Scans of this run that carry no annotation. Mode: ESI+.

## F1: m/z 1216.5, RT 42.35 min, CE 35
strong (>30%): 606.2 753.3 611.3
medium (5-30%): 1198.5 491.1 605.6 464.2 350.1 752.6 916.3 726.4 889.4 1052.4 725.0 446.3 543.3 426.3
weak (<5%): 462.9 960.5 898.4 490.4 870.3 497.1 708.4

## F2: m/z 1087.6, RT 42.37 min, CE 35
strong (>30%): 728.5
medium (5-30%): 840.4 727.5 481.3 1069.6 941.4 368.2 843.4
weak (<5%): 710.6 582.3 560.4 959.4 564.3 1070.6 453.3 923.5 710.0 599.3 360.1 393.1 489.3 464.3 823.5 600.4

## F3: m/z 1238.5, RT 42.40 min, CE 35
strong (>30%): 1110.4
medium (5-30%): 1220.6 505.3 633.5
weak (<5%): 628.3 1219.9 1092.5 938.3 910.6

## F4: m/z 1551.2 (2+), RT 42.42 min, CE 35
strong (>30%): 1257.3 1207.9 1499.0
medium (5-30%): 1463.5 1053.2 1976.8 1248.8 1248.1 1905.8 1618.6 589.4 688.4 1481.7 997.5 1353.6 1158.2 1533.7 1533.0 1705.8 1199.0 1495.7 1454.0 1792.7
weak (<5%): 1454.7 1398.9 1243.4 1490.2 1446.0 1506.4 1977.9 1524.8 989.7 1044.6 1332.9 1199.8 1149.6

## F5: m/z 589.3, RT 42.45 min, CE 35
strong (>30%): 484.3 571.3 284.2 413.2
medium (5-30%): 570.5 553.0 256.2 572.4 569.0 545.0 545.9 580.6 543.1 561.5 579.8
weak (<5%): 502.1 466.9 560.8 456.3 492.3 551.0 518.1 517.0 554.0 526.2 546.9 495.1 316.1 387.3 527.4 547.6 578.9 501.2 465.2

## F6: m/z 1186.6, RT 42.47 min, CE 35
strong (>30%): 728.5
medium (5-30%): 1168.6 843.5 939.5 481.2 580.3 826.4 727.5 990.7 1022.5 710.6
weak (<5%): 840.4 368.3 1040.5 1087.6 560.4 1169.7 564.4 453.3 1058.6 582.3 711.6 825.7 599.3 467.4 360.1

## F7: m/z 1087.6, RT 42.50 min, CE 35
strong (>30%): 728.5
medium (5-30%): 840.4 481.3 727.3 1069.6 941.4 368.2 710.5 843.5
weak (<5%): 582.3 1070.6 560.4 453.3 564.4 923.5 959.6 599.4 464.3 489.4 360.1 393.0 596.3 823.5

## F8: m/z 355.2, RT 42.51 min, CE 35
strong (>30%): 159.0 310.1 169.0
medium (5-30%): 337.1 141.1 258.1 197.1 132.1
weak (<5%): 268.2 284.0 327.3 187.0 266.1 240.0

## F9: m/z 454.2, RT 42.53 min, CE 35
strong (>30%): 426.2 355.1 367.2
medium (5-30%): 436.3 337.2 286.0 258.1 368.3 357.2
weak (<5%): 435.6 342.2 437.2 411.2 410.3 385.2 309.2 408.2 325.1 409.3

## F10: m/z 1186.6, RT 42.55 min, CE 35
strong (>30%): 728.4
medium (5-30%): 1168.7 939.5 843.5 481.3 826.4 1168.1 580.3 727.5 990.4 1022.4
weak (<5%): 1087.6 710.6 840.4 1058.7 368.2 1169.7 560.3 582.4 1040.6 698.5 921.6 564.4 695.4 711.6 563.5 599.4 467.3

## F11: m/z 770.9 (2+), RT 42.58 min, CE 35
strong (>30%): 1087.5
medium (5-30%): 454.2 728.4 355.2 426.2 1186.8
weak (<5%): 813.3 752.3 727.3 753.2 544.3 1088.6 367.2

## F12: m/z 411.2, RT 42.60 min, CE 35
strong (>30%): 393.0 383.2
medium (5-30%): 298.1 322.0 243.1 169.1 187.0 365.0 382.6
weak (<5%): 197.1 340.1 215.1 364.3 264.3 141.0 314.3 224.9 367.1 394.1

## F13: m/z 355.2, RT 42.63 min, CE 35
strong (>30%): 159.0 310.1 169.0
medium (5-30%): 337.1 258.0 141.1 132.0 326.9 197.1
weak (<5%): 268.1 187.0 284.1 267.0 266.1 240.1

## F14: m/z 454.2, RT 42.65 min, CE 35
strong (>30%): 426.2 355.2 367.2 436.3
medium (5-30%): 435.7 337.2 368.2 286.0 258.1 357.2 342.3
weak (<5%): 437.3 411.3 410.3 408.1 385.2 409.2 309.2 325.1 287.1 168.1 268.1 250.2 197.2

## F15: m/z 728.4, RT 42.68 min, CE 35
strong (>30%): 368.2 481.3 710.4 564.3 582.3
medium (5-30%): 453.2 560.4 393.0 709.5 600.3 711.5 360.1 464.2 240.1 599.3 494.2 361.2 350.2 436.3 471.3 489.4 565.3 369.2 472.3 463.3 470.3 483.2 257.0 692.4 547.3 559.2 322.0 340.2 323.1 612.3 451.3

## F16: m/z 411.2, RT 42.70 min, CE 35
strong (>30%): 393.1 383.2
medium (5-30%): 298.0 322.0 243.1 187.1 169.0 365.0 392.4
weak (<5%): 197.0 314.2 340.1 364.3 141.0 394.0 367.0 382.1 264.1 225.1 215.1 368.0

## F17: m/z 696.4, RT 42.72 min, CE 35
strong (>30%): 583.2 678.4 454.3 537.3 668.4
medium (5-30%): 579.2 565.2 355.2 597.4 651.3 528.2 426.3 567.4 652.4 367.4 677.2 483.3 436.1 650.2 520.1 393.0
weak (<5%): 286.2 453.7 573.9 551.1 258.2 466.1 602.8 468.2 357.3 627.4 582.0 415.2 686.9 660.0 482.5

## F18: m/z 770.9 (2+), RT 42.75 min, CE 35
strong (>30%): 1087.6
medium (5-30%): 454.2 728.5 426.3 355.1 1186.6
weak (<5%): 813.4 544.3 752.0 1088.7 753.3

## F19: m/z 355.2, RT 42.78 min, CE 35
strong (>30%): 159.0 310.1 168.9
medium (5-30%): 337.2 141.1 258.0 197.0 132.1
weak (<5%): 267.1 327.2 268.1 266.2 187.0 284.1 336.5 311.0

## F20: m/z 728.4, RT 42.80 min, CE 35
strong (>30%): 368.1 481.3 710.4 582.2 564.4
medium (5-30%): 453.2 560.4 600.4 709.5 393.0 711.5 360.1 599.3 464.3 240.1 471.3 361.3 494.2 489.3 463.5 436.3 350.2 369.2 631.5 559.2 565.3 554.3 472.4 692.4 257.2 469.2 693.5 451.3 470.3 639.3 612.2

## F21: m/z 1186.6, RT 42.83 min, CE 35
strong (>30%): 728.5
medium (5-30%): 1168.6 843.5 939.4 826.5 727.5 990.6 580.4 481.3 1168.0
weak (<5%): 710.4 1058.5 840.5 1022.5 1040.4 368.1 560.4 1169.6 1087.6 564.3 582.4 698.4 489.3 464.2 599.4 921.5 467.2 711.5 825.7 1142.4

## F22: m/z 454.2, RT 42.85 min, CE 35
strong (>30%): 426.2 355.1 367.2 436.2
medium (5-30%): 337.1 437.2 368.2 286.1 258.0 357.3
weak (<5%): 342.2 410.2 411.2 409.2 309.3 385.2 408.0 287.2 197.0 325.0

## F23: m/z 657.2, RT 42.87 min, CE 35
strong (>30%): 639.1 366.2 537.0 204.0
medium (5-30%): 647.6 563.0 638.2 637.1 620.8 648.7 365.6 274.1 564.0 612.6 640.1 611.4 599.1 628.3 291.9 542.9 529.0 613.3 585.1 610.6 562.4 629.1 574.3 536.1 530.5 443.1 613.9 593.0
weak (<5%): 471.2 521.0 657.1 535.4

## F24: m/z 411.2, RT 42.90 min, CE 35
strong (>30%): 393.1 383.1
medium (5-30%): 298.1 392.4 243.1 322.0 365.0 169.1 187.1 394.0 197.1
weak (<5%): 367.0 314.0 215.2 390.9 368.0 411.0 141.1 340.2 364.4 264.3 224.8

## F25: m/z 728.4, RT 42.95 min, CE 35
strong (>30%): 368.1 481.4 710.4 564.3 582.3
medium (5-30%): 453.3 560.4 709.4 393.0 600.5 711.4 360.1 464.4 240.1 599.4 436.3 471.3 472.4 692.3 361.3 350.2 463.4 369.2 489.3 494.3 565.3 323.0 639.2 641.4 470.3 257.1 554.4 693.5 469.2 528.2 322.1

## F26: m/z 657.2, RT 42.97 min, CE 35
strong (>30%): 639.0 366.2 204.1 537.0
medium (5-30%): 613.0 562.9 648.7 638.0 647.5 621.0 639.9 274.2 521.1 292.2 535.9 534.9 636.9 614.0 656.9 543.2 598.1 599.1 563.9 629.3 611.7 581.0 291.6 510.2
weak (<5%): 471.4 594.9 530.4 597.1 619.0 567.6 578.5 601.1

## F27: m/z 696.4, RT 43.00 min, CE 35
strong (>30%): 678.4 583.2 454.2 537.2 668.4
medium (5-30%): 565.1 579.2 355.3 528.3 677.5 597.4 426.3 651.4 567.3 367.3 652.3 650.5 483.2 660.1 676.0 551.3 393.3 468.3 609.3 354.7
weak (<5%): 561.3 667.6 601.9 686.9 511.3 357.2 482.6 602.9 415.1 436.4 258.1

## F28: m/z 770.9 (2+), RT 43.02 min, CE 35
strong (>30%): 1087.6
medium (5-30%): 454.2 426.3 728.5 355.2 1186.7 813.3 752.2
weak (<5%): 727.8 753.1 1088.7 544.3 726.7 677.1

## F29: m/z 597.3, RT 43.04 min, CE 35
strong (>30%): 579.3 484.2 569.2 438.3 578.6
medium (5-30%): 466.1 355.2 429.2 553.2 483.4 412.2 393.0 551.0 577.1 561.1 481.3 552.2 349.2 503.0 428.4 508.1 411.3 580.4
weak (<5%): 465.5 534.2 482.4 587.8 468.2 368.1 437.5 420.6 321.2 597.0 500.3 316.2 421.3

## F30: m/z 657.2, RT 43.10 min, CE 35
strong (>30%): 639.1 537.1 563.1 638.4 620.9 613.0 647.7
medium (5-30%): 366.3 637.0 640.0 536.0 564.1 534.8 594.7 543.0 628.6 657.0 648.8 599.2 521.2 612.0 622.2 642.3 584.6 541.8 527.4 204.2 635.0 544.6 578.0 568.7 585.6 274.0 558.7 614.1 550.3

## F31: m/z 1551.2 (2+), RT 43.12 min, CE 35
strong (>30%): 1257.3 1498.9 1207.8
medium (5-30%): 1248.5 1976.8 1463.5 1053.1 1533.3 589.2 1398.9 1618.6 1353.6 997.4 688.3 1481.8 1905.8 1489.9 1978.0 1705.8 1445.6 1454.5 1332.8 1199.2
weak (<5%): 1534.1 1158.7 1906.9 1243.0 1158.0 1904.1 1619.8 989.0 1198.5 1193.8 1496.7 1249.2 1620.8

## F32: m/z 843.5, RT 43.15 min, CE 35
strong (>30%): 728.5
medium (5-30%): 825.5 596.4 697.4 826.4 483.1 824.8
weak (<5%): 710.4 631.4 481.4 560.4 679.3 582.2 368.2

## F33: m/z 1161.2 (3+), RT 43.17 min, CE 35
strong (>30%): 1087.5 1540.8 728.5
medium (5-30%): 1377.7 1197.9 1088.6 971.4 1198.7 1541.9 1186.5 1941.8 1378.3 972.1 1289.4 1310.4 1181.5 1439.5 1142.9 915.3 1372.6 1148.5 1143.6 1214.6 1615.8 905.5 1942.8 1346.9 1055.6 729.6 1144.5
weak (<5%): 1139.8 962.8 1189.7 1085.6 957.6 1133.7

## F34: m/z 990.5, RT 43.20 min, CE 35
strong (>30%): 728.5
medium (5-30%): 743.4 844.5 630.3 481.3 972.4
weak (<5%): 710.4 368.2 560.3 971.5 582.4 826.4 564.3

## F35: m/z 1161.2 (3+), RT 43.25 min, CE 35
strong (>30%): 1087.7 1540.8 1088.6 728.5 1198.8 1378.4 1541.8
medium (5-30%): 1377.7 1198.1 1087.0 1439.6 971.5 1941.8 972.2 729.5 1186.6 1372.7 1310.5 1942.9 1181.5 1289.5 727.9 1346.7 906.2 1055.6 1214.6 1542.9 905.3 1337.6 1085.4 1457.7 1615.7 1140.5 1068.3 957.5 771.0

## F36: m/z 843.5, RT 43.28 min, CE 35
strong (>30%): 728.5
medium (5-30%): 825.6 596.2 824.9 697.3 826.5 481.3 483.4
weak (<5%): 560.3 710.4 631.5 807.0 482.6 679.3 355.1 582.3

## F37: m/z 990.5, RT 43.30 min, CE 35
strong (>30%): 728.4
medium (5-30%): 743.5 481.4 972.5 368.2
weak (<5%): 710.6 630.4 971.7 973.4 844.5 826.4 560.4

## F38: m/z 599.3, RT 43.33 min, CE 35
strong (>30%): 360.2 581.0 431.2
medium (5-30%): 485.3 484.3 571.3 240.2 456.2 570.3 430.4 439.2 467.2 457.1 355.2 527.5 553.2 578.9 563.0 512.3 505.0 510.2
weak (<5%): 554.4 502.2 413.2 466.4 337.2 217.0 579.8 245.2 555.3 528.4 530.3 501.3 463.2 486.4 356.3

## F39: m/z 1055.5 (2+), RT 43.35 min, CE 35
strong (>30%): 1037.5 892.7 1181.5 1505.8 929.3 1041.6 999.1 1038.3 1032.9 1310.5 1457.6 800.4 1042.3 990.3 883.4
medium (5-30%): 1349.5 971.3 1620.8 1024.8 1320.6 905.6 1350.6 1478.7 972.1 653.3 911.6 1571.6 1572.7 1023.9 1507.0 934.7 930.1 743.1 1036.4 1182.8 1311.5

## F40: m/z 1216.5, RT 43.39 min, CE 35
strong (>30%): 606.2 753.1 1198.5 611.4
medium (5-30%): 491.1 464.3 1197.5 1195.2 889.4 350.1 916.1 426.1 1171.7 726.4 543.3 446.4
weak (<5%): 1180.7 1052.3 898.3 1102.7 1196.1 725.2 1101.9 1103.6 1201.6 757.7 1189.0 1183.0 1200.4 1172.8 916.7 462.9 1199.6 589.3 1170.7 1158.8

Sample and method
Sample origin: Homo sapiens
MS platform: Thermo LTQ XL
Study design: In-gel proteomic characterization of pooled exercise-induced sweat to deepen coverage of the sweat protein content. Pooled sweat was separated on two SDS-PAGE gels with different loading (peptide-based vs protein-based), and gel slices were analysed.
Method: gel loaded with 175ug_Peptide
Treatment: exercise on treadmill
Fraction: gel slice 3
Material: sweat
Study: The in-gel proteomic characterization of exercise-induced sweat - (part III)
Repository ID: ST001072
